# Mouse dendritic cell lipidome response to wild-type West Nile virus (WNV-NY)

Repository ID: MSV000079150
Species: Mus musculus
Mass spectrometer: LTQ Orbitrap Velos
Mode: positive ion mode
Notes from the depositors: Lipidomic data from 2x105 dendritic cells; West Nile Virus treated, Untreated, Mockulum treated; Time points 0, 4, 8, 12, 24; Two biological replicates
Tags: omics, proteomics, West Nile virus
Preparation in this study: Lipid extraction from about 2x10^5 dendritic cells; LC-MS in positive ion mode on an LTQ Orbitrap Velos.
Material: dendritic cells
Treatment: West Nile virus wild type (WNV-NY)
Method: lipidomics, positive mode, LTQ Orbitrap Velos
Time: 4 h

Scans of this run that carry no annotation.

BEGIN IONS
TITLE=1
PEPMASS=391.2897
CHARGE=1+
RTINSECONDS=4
71.105 21
113.074 36
148.974 97
167.120 20
261.051 24
277.988 4
279.108 100
279.929 4
290.889 3
303.049 2
304.961 2
318.919 2
320.150 2
328.869 7
332.172 4
346.270 4
347.068 5
348.011 5
360.088 3
361.408 4
363.235 5
369.859 4
373.084 17
374.091 12
382.038 2
383.079 3
END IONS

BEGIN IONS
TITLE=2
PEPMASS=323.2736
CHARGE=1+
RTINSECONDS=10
94.020 6
128.954 8
146.963 5
166.088 59
182.181 5
203.856 5
207.102 7
217.030 6
219.167 5
222.151 100
260.079 7
263.167 50
278.214 13
291.160 14
295.021 7
305.029 15
END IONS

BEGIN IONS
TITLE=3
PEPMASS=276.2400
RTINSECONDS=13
93.071 2
95.087 2
100.077 2
105.071 5
107.087 3
109.102 3
119.087 7
121.102 9
131.087 3
133.103 7
135.118 17
145.103 6
147.118 15
149.134 14
159.119 13
161.134 27
163.114 4
163.150 11
164.072 3
171.119 3
173.134 7
175.150 23
177.129 4
185.134 5
189.130 3
190.926 2
199.150 3
217.197 9
220.135 31
220.172 3
231.213 9
234.188 15
241.198 39
259.169 3
259.208 100
END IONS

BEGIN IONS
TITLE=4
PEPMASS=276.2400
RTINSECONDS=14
145.134 2
159.154 4
161.145 7
163.107 4
175.228 6
194.070 3
217.236 2
220.147 17
231.227 3
234.205 10
241.227 26
258.303 9
259.221 100
260.110 2
END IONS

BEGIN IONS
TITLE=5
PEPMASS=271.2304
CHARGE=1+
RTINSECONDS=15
95.087 4
97.067 4
107.086 3
109.103 4
115.077 2
121.102 2
128.955 3
135.118 27
153.129 40
163.114 6
171.138 3
181.124 8
187.960 2
199.135 67
217.146 100
235.172 3
252.923 3
253.182 14
264.721 2
END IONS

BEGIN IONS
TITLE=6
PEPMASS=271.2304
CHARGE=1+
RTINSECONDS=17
153.109 3
157.018 2
159.093 2
181.195 3
198.207 5
199.102 87
199.925 3
211.027 4
213.259 3
215.079 3
217.175 7
229.182 3
235.242 15
239.194 8
253.158 100
254.189 2
END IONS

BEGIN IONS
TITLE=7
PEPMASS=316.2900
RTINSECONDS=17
226.948 86
244.984 85
288.036 100
END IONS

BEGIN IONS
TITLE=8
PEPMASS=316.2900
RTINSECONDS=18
111.099 2
121.027 3
123.143 2
151.177 3
198.039 3
201.198 4
213.182 2
215.056 3
230.988 3
241.206 2
242.267 7
253.214 17
254.220 6
255.177 3
257.125 3
271.241 22
273.120 2
280.212 20
298.178 100
299.099 20
307.231 12
END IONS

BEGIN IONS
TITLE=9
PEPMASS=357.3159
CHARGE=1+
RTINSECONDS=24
109.030 4
133.051 5
147.030 7
161.046 29
165.093 100
187.062 4
193.073 15
287.009 6
330.923 5
END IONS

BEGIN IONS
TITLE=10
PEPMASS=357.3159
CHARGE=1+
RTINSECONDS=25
115.078 3
161.027 12
165.001 14
172.189 11
187.029 10
193.038 16
203.164 3
205.147 7
208.082 2
211.085 3
212.256 2
221.149 3
233.175 4
242.211 2
243.025 15
243.781 3
253.183 3
261.066 12
265.040 63
266.010 7
269.211 13
280.347 2
281.240 7
293.102 8
294.205 49
295.100 5
297.149 7
301.110 59
304.160 2
312.219 100
313.211 2
321.115 6
325.199 31
326.219 3
339.124 19
340.039 17
END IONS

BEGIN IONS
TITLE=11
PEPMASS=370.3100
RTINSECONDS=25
116.081 2
116.969 3
128.955 3
138.994 9
182.893 3
195.037 11
198.114 5
199.118 7
200.118 5
220.133 22
234.151 3
316.225 6
328.085 5
334.238 100
346.134 2
352.205 5
361.966 4
366.908 3
END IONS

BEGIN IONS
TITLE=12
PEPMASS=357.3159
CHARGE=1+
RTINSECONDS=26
161.037 11
165.048 12
165.933 3
172.097 12
187.072 9
193.068 19
205.091 7
212.251 2
233.156 3
237.121 3
243.078 13
245.171 5
253.290 8
257.196 3
259.265 4
261.164 11
262.245 5
265.141 60
267.298 3
269.085 17
281.276 7
286.330 2
292.291 3
293.146 13
294.331 46
297.309 5
300.236 3
301.128 64
302.184 3
312.257 100
313.069 5
314.126 3
325.188 31
339.213 26
340.167 28
341.310 5
END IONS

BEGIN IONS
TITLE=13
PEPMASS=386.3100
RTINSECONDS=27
184.173 2
215.177 2
235.200 4
239.151 2
259.276 7
264.214 2
276.184 100
277.178 5
292.276 2
293.317 16
294.212 36
295.159 4
305.268 4
323.135 39
326.375 2
329.263 3
331.165 2
339.347 6
341.229 31
350.294 3
368.130 7
369.124 16
369.958 3
END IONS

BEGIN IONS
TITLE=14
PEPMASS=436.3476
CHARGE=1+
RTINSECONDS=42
107.123 3
139.063 3
194.995 3
211.104 3
213.008 3
229.042 2
274.984 2
278.067 3
301.698 3
313.272 6
315.354 3
320.965 5
322.913 19
324.897 18
325.968 6
335.022 2
336.217 4
349.308 2
355.317 2
363.182 2
373.776 2
376.377 3
378.032 4
380.031 14
391.342 100
392.919 6
395.404 2
400.471 6
402.491 2
404.319 4
414.374 3
418.140 23
419.316 32
420.156 4
432.404 12
END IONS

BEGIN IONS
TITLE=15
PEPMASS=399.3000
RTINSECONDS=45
98.985 9
101.098 8
126.979 6
137.908 6
143.011 10
186.820 5
199.075 100
205.226 7
218.251 6
299.165 33
END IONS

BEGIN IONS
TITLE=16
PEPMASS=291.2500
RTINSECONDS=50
133.058 8
137.136 5
143.067 11
151.153 19
157.095 4
163.169 6
166.185 4
173.004 4
175.205 11
191.202 8
193.059 11
194.170 5
203.136 5
207.127 13
215.080 4
217.184 11
221.085 17
226.964 6
231.176 9
234.098 4
235.155 12
238.115 3
245.183 12
247.208 8
248.144 6
249.164 14
255.236 9
256.218 17
259.188 9
261.144 5
263.194 93
273.214 100
274.190 48
275.198 50
277.761 5
280.103 4
END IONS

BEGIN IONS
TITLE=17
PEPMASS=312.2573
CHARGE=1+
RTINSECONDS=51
124.013 2
167.096 2
186.205 7
239.175 3
240.102 2
243.266 3
252.224 5
256.143 3
266.057 3
267.207 11
276.322 8
277.273 8
280.131 4
292.274 3
294.281 100
295.248 37
END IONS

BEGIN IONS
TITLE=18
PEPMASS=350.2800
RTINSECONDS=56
94.903 7
158.112 8
164.039 7
171.806 7
174.089 9
176.108 24
198.115 12
206.119 19
234.114 26
260.163 7
262.183 22
290.178 100
318.172 68
336.184 54
END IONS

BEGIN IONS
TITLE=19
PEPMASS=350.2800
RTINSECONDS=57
169.176 2
198.146 3
203.030 2
216.109 2
234.101 7
238.175 3
248.238 4
250.252 4
259.237 2
262.194 3
287.256 5
290.118 100
291.174 12
292.244 30
293.122 4
294.217 4
305.272 4
308.255 2
318.194 12
332.197 17
333.207 13
END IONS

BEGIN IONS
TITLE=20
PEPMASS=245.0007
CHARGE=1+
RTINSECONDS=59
67.097 4
85.122 4
105.133 3
109.096 4
111.131 5
129.080 4
139.027 5
146.980 100
149.184 2
151.189 3
155.141 3
161.089 9
163.035 9
165.069 9
171.118 4
175.114 3
179.008 13
185.067 2
187.157 18
189.199 4
199.101 2
200.210 6
201.168 9
203.133 8
213.169 5
215.017 3
217.126 13
227.111 50
END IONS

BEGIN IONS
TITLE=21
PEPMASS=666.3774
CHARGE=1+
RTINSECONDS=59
104.135 2
150.098 2
211.075 3
223.053 4
256.190 2
271.207 6
279.115 6
308.280 2
330.819 2
335.179 6
433.160 3
453.130 4
509.190 38
565.255 16
577.731 3
621.316 100
646.463 3
649.571 3
END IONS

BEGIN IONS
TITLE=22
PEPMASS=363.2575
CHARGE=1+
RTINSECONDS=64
133.064 4
149.070 24
187.149 8
206.112 4
207.108 6
229.160 4
237.080 4
247.047 73
248.067 24
249.076 8
251.086 3
264.134 5
265.147 24
270.042 3
275.174 4
276.098 3
280.087 48
281.120 9
288.191 4
290.813 12
295.255 18
299.140 6
307.229 7
313.275 5
316.164 36
317.238 11
318.275 13
319.076 4
327.257 6
328.268 3
330.949 100
332.079 12
334.867 24
345.293 64
346.194 10
347.260 4
END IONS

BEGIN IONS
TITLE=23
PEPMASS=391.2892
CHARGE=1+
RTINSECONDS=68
113.151 25
131.145 3
148.945 98
167.082 15
259.301 3
261.180 15
262.236 6
275.239 2
279.107 100
287.221 2
309.053 2
328.172 5
345.143 11
346.289 14
359.224 10
361.845 3
363.259 6
367.240 3
373.213 21
374.318 12
381.817 3
END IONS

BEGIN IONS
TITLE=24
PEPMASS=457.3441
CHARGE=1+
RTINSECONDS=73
141.188 3
171.160 11
188.134 2
189.204 6
212.238 6
224.192 6
229.269 2
234.205 6
237.196 6
240.269 4
241.257 6
254.171 2
257.307 10
286.211 5
301.198 3
309.096 3
334.328 4
335.281 3
342.373 4
354.361 9
355.201 5
357.358 5
365.393 5
369.048 9
373.006 5
380.357 4
393.772 11
394.422 11
399.196 100
409.843 5
411.315 18
425.269 29
439.199 54
440.252 19
448.346 2
END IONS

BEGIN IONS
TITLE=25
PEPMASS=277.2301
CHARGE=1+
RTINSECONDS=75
119.092 3
121.149 6
133.068 4
135.150 5
137.115 3
139.175 3
145.120 3
147.108 5
149.143 14
151.074 14
159.058 7
161.053 4
162.140 3
163.207 3
165.181 6
167.122 4
171.158 2
173.132 3
175.136 5
176.118 5
179.129 5
185.121 3
193.131 9
203.106 8
207.136 5
217.202 6
221.193 16
231.181 20
233.243 5
235.167 7
241.186 13
242.245 18
245.161 10
249.178 42
259.145 69
260.175 100
END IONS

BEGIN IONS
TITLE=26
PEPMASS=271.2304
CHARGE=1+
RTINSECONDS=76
98.977 31
101.060 11
101.855 12
116.894 12
130.978 14
133.066 12
135.119 31
137.979 13
153.128 30
168.009 23
185.115 14
199.135 52
200.027 14
217.146 100
229.932 12
230.144 30
231.924 81
240.236 23
253.157 17
END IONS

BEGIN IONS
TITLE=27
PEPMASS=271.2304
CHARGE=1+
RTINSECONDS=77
101.071 3
118.894 3
125.087 3
137.069 3
155.174 5
169.191 2
179.080 2
182.915 4
197.225 21
199.002 65
199.860 3
203.063 6
209.110 7
211.127 8
215.049 13
216.974 6
225.163 15
227.237 4
229.057 10
230.070 5
233.120 6
235.218 17
239.179 19
243.274 27
250.264 4
253.140 100
254.137 14
262.303 3
END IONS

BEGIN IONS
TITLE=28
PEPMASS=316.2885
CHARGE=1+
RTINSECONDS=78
124.982 8
148.072 5
170.190 4
174.119 15
178.898 17
194.109 4
224.199 7
231.259 8
237.129 3
239.296 5
243.150 4
244.142 11
244.903 3
246.994 5
252.021 5
253.174 5
256.218 7
261.138 5
271.229 16
272.071 4
275.120 5
281.222 6
284.127 20
286.218 4
288.054 5
288.962 4
298.203 100
299.163 37
300.324 4
307.215 27
307.850 21
END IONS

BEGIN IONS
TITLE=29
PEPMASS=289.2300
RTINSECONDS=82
83.093 3
125.008 3
135.176 4
145.096 4
152.194 2
161.095 4
163.063 3
164.130 3
177.194 6
179.085 2
183.141 5
189.197 11
199.250 6
201.121 5
205.241 3
215.113 7
217.171 18
225.177 6
226.178 3
229.177 6
230.081 6
233.229 11
234.164 10
243.226 11
244.135 5
245.227 6
247.235 13
253.278 16
254.175 2
257.128 23
261.289 5
262.240 2
262.974 3
271.247 100
272.288 15
273.143 3
END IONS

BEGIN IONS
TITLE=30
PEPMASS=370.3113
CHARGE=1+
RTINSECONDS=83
100.113 6
116.969 8
127.967 6
138.994 65
149.165 6
198.114 17
199.118 23
200.120 24
208.133 17
222.996 7
330.927 21
334.238 100
352.205 17
361.965 73
END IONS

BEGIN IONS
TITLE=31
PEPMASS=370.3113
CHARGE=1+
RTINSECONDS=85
171.180 5
179.173 4
182.046 7
198.127 14
199.203 14
200.175 7
205.146 10
208.195 6
251.121 4
262.991 5
269.134 5
274.968 6
281.117 14
282.048 5
291.173 7
293.219 21
294.310 24
295.039 8
307.184 6
310.258 6
312.251 20
313.190 6
321.233 7
324.235 8
325.343 51
326.224 6
326.917 6
329.055 8
334.285 96
335.225 7
338.223 13
339.121 5
342.269 5
352.202 100
353.228 42
355.134 16
END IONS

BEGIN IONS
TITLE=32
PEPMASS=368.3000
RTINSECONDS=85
142.051 6
169.088 3
198.114 100
234.114 2
236.167 3
290.178 23
308.189 3
318.173 5
336.184 3
350.200 48
END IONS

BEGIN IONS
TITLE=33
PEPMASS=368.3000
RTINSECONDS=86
142.113 3
198.117 43
234.222 2
290.156 18
323.155 2
332.217 2
350.215 100
351.257 9
END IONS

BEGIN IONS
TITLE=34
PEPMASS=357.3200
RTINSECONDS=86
119.100 3
126.135 3
147.029 7
161.046 25
165.093 100
172.135 9
179.074 3
193.072 25
208.056 3
237.041 3
238.985 3
252.224 3
259.770 3
263.943 3
265.110 5
269.070 5
287.010 12
301.095 5
325.131 4
330.924 21
END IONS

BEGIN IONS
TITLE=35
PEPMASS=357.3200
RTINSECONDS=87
105.073 4
141.018 4
160.980 13
165.103 12
172.160 17
187.151 9
193.080 15
204.106 5
205.107 7
220.969 6
243.105 24
245.213 5
261.079 8
265.087 44
267.846 13
269.067 20
272.926 5
275.257 5
281.101 15
282.231 3
293.135 17
294.252 50
297.238 16
298.211 5
301.007 66
302.021 4
306.323 5
312.217 100
321.255 7
322.132 5
325.192 45
325.795 6
335.244 4
339.232 39
340.132 30
349.134 3
END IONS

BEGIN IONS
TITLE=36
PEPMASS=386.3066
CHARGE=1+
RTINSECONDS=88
201.074 3
215.185 3
237.190 3
259.123 4
265.161 2
267.157 4
276.132 100
277.041 5
281.123 7
287.188 3
293.224 10
294.173 41
295.083 5
302.129 4
303.324 2
305.235 7
309.066 6
310.170 4
323.134 54
323.860 3
326.362 4
328.287 9
329.362 6
331.330 6
339.332 5
341.219 59
342.961 4
345.420 4
350.306 4
351.193 4
354.205 6
358.423 2
368.172 28
369.112 37
369.921 7
377.768 8
END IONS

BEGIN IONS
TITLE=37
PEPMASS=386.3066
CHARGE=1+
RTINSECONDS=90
165.121 2
172.113 2
177.170 2
224.178 3
241.027 3
276.252 100
277.336 3
280.290 2
292.224 4
293.340 10
294.307 30
295.216 3
302.141 3
305.291 5
323.316 47
324.194 2
327.160 2
328.288 4
331.154 10
333.864 2
337.236 2
341.266 51
342.184 6
345.122 3
351.299 8
354.258 11
355.653 5
368.207 20
369.313 38
370.224 2
END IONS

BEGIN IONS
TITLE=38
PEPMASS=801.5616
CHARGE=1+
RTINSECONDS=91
203.253 2
219.117 100
327.330 4
354.159 4
368.358 10
369.261 4
427.277 2
440.178 3
448.192 3
495.127 6
504.363 11
531.827 3
593.428 4
602.200 4
616.357 5
646.333 2
672.750 4
689.658 4
719.010 3
728.570 18
736.218 3
739.752 6
741.221 6
748.651 4
759.734 7
779.815 8
781.802 4
783.820 23
784.532 27
789.286 6
792.276 20
END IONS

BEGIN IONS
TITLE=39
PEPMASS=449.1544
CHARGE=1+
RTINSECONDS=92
109.077 3
197.059 2
260.995 14
337.027 48
393.090 100
449.152 21
END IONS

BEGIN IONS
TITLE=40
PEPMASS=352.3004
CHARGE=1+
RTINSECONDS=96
113.029 4
123.086 3
130.963 7
137.128 4
165.141 3
206.028 9
208.038 5
210.241 4
212.240 4
235.169 5
236.072 8
240.205 7
252.167 17
255.830 6
265.302 11
274.709 15
276.299 8
280.212 4
281.207 8
282.241 11
289.195 9
291.264 7
292.240 39
294.305 69
295.077 16
296.208 4
297.173 7
306.287 16
307.179 20
308.890 15
319.245 9
320.208 16
324.182 17
334.299 79
335.301 100
344.817 7
END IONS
